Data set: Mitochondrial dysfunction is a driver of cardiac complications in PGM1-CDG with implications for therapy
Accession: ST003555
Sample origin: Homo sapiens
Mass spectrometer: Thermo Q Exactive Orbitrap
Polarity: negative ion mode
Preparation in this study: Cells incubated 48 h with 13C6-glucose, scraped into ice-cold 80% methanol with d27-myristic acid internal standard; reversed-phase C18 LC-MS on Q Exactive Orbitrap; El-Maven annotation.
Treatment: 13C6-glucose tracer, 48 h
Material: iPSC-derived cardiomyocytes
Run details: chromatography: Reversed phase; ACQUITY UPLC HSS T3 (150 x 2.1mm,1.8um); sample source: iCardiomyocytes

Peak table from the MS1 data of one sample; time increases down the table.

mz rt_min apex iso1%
360.238 27.99 7.1e5 -
190.258 28.01 1.1e6 -
428.313 28.01 8.4e5 32
383.327 28.01 8.2e5 25
343.259 28.02 4.8e6 19
103.040 28.03 6.5e6 5
323.233 28.03 3.7e6 18
283.239 28.03 3.1e6 16
302.233 28.03 5.3e5 -
383.254 28.04 2.2e6 21
359.254 28.06 2.3e6 20
357.238 28.06 1.5e6 22
259.181 28.06 9.9e5 -
305.175 28.06 4.4e5 -
100.934 28.07 7.3e6 -
263.212 28.07 6.0e6 18
355.259 28.08 2.7e6 19
413.302 28.08 2.7e6 25
320.222 28.08 1.5e6 21
194.155 28.08 5.4e5 -
338.233 28.08 7.6e6 20
353.280 28.08 1.9e6 22
479.313 28.08 1.1e6 31
207.150 28.08 6.4e5 -
171.139 28.09 5.6e6 -
249.149 28.09 1.7e6 17
262.181 28.09 1.1e6 -
317.199 28.10 9.0e5 -
281.223 28.12 1.3e7 18
341.243 28.12 1.2e7 18
311.270 28.12 1.0e6 -
327.228 28.12 6.8e5 -
172.142 28.12 5.3e5 -
250.181 28.13 9.7e5 -
252.197 28.14 5.4e6 16
244.191 28.14 5.5e5 -
437.338 28.15 5.2e5 -
495.344 28.15 4.7e5 -
248.165 28.16 1.5e7 16
328.212 28.16 7.4e6 18
330.228 28.16 3.3e6 19
183.139 28.16 1.8e6 -
510.363 28.16 1.5e6 17
111.082 28.16 9.2e5 -
583.433 28.16 7.2e5 38
398.254 28.16 6.9e5 -
456.308 28.16 4.8e5 -
442.317 28.16 4.6e5 -
318.183 28.17 5.9e6 15
565.423 28.17 2.2e6 41
126.092 28.17 8.2e5 -
567.439 28.17 6.4e5 -
383.291 28.17 5.3e5 -
531.381 28.17 5.2e5 -
139.076 28.18 8.8e6 9
299.233 28.18 5.9e6 16
283.204 28.18 5.7e5 -
509.360 28.19 5.1e6 -
370.223 28.19 1.7e6 23
386.254 28.19 9.1e5 -
384.238 28.19 8.8e5 -
328.248 28.20 8.5e6 18
417.275 28.20 4.8e5 -
268.228 28.21 2.0e6 16
692.521 28.22 8.3e5 38
409.307 28.23 1.0e7 24
322.196 28.24 4.8e5 -
325.249 28.25 5.9e6 18
324.217 28.25 3.3e6 17
265.228 28.25 2.0e6 20
320.199 28.25 1.6e6 -
368.243 28.25 1.3e6 -
427.281 28.26 2.5e6 23
252.160 28.26 2.2e6 14
400.270 28.26 4.8e5 -
405.260 28.26 4.6e5 -
309.254 28.27 8.0e5 -
347.233 28.27 6.2e5 -
328.223 28.28 1.3e6 19
511.376 28.28 9.6e5 -
429.333 28.28 4.9e5 -
130.944 28.30 1.5e7 1
337.285 28.31 4.4e6 18
310.238 28.31 3.0e6 19
220.134 28.31 1.5e6 15
282.200 28.33 5.5e5 -
264.196 28.34 5.8e6 16
358.259 28.34 4.5e6 22
361.270 28.34 6.8e5 -
130.944 28.35 1.6e7 -
309.206 28.35 1.8e6 17
294.207 28.35 1.3e6 21
287.234 28.35 5.1e5 -
463.318 28.37 1.7e6 31
313.078 28.37 5.9e5 -
285.207 28.38 2.3e6 16
371.327 28.40 4.3e6 24
169.017 28.40 1.2e6 -
419.105 28.40 7.7e5 -
332.222 28.41 1.2e6 20
452.386 28.41 6.5e5 -
392.364 28.41 6.3e5 -
270.207 28.44 1.7e6 -
407.291 28.45 1.5e6 27
314.233 28.46 4.2e6 20
425.302 28.47 4.2e6 21
128.108 28.47 2.1e6 -
254.212 28.47 8.4e5 -
351.264 28.48 1.5e7 22
453.369 28.50 9.7e6 27
393.348 28.50 5.4e6 25
387.241 28.50 5.0e5 -
269.212 28.51 1.3e6 19
429.325 28.51 6.9e5 31
130.944 28.52 1.5e7 -
222.150 28.52 1.4e6 14
349.285 28.52 7.1e5 -
355.295 28.52 5.6e5 -
435.323 28.54 5.5e5 -
467.313 28.54 5.1e5 -
393.275 28.54 2.0e6 25
302.189 28.54 1.6e6 -
533.433 28.54 7.7e5 40
304.186 28.54 5.4e5 -
313.221 28.54 4.6e5 -
453.297 28.55 7.8e5 -
257.212 28.55 5.3e5 -
327.231 28.56 4.7e5 -
185.155 28.58 2.3e6 10
363.264 28.58 1.4e6 23
195.139 28.59 4.8e5 -
423.286 28.60 1.4e6 -
451.317 28.61 1.1e6 -
233.154 28.62 4.7e6 16
346.201 28.62 3.2e6 24
370.259 28.62 1.7e6 22
362.196 28.62 8.0e5 23
130.944 28.63 1.6e7 -
266.212 28.63 1.4e7 16
309.254 28.63 1.0e6 -
382.259 28.63 7.8e5 -
406.223 28.63 5.1e5 -
94.981 28.63 4.4e5 -
369.275 28.64 4.3e6 21
411.286 28.64 2.5e6 24
417.312 28.64 4.6e5 -
477.333 28.65 1.9e6 28
322.238 28.65 8.0e5 25
378.264 28.65 4.9e5 -
342.227 28.67 1.1e7 20
350.233 28.67 1.5e6 22
464.302 28.67 1.2e6 24
401.302 28.68 9.7e5 27
302.233 28.70 1.0e6 18
493.365 28.71 8.9e5 29
375.264 28.71 5.1e5 -
295.238 28.72 1.0e6 -
429.297 28.72 9.5e5 23
323.233 28.72 7.9e5 -
234.186 28.73 2.0e6 17
398.291 28.74 1.5e6 23
423.322 28.74 9.8e5 30
299.233 28.75 2.1e6 -
371.254 28.75 1.1e6 21
384.275 28.76 1.2e6 20
354.264 28.78 1.9e6 22
415.317 28.78 1.6e6 23
457.328 28.78 5.7e5 -
130.944 28.80 1.5e7 -
262.181 28.80 9.6e5 -
279.196 28.80 6.2e5 -
352.248 28.82 2.5e6 23
346.259 28.82 1.4e6 23
278.212 28.82 4.6e5 -
399.286 28.83 4.2e6 24
396.275 28.83 1.3e6 -
444.308 28.84 1.9e6 24
384.286 28.84 8.9e5 24
480.344 28.84 6.6e5 -
379.259 28.84 5.9e5 -
130.944 28.86 1.4e7 -
247.170 28.86 6.3e5 -
206.286 28.86 6.2e5 -
269.212 28.87 7.3e5 -
465.297 28.88 4.6e5 -
419.291 28.89 1.1e6 25
296.222 28.89 1.1e6 20
297.152 28.90 1.4e7 18
357.275 28.90 2.5e6 20
254.249 28.90 5.6e5 -
311.222 28.92 1.7e6 25
339.264 28.92 7.1e5 -
336.301 28.92 4.9e5 -
298.238 28.92 4.6e5 -
208.134 28.94 1.8e6 -
197.155 28.94 1.4e6 -
400.306 28.95 6.3e5 -
340.212 28.96 1.3e6 19
401.338 28.96 1.3e6 26
340.248 28.98 8.6e5 -
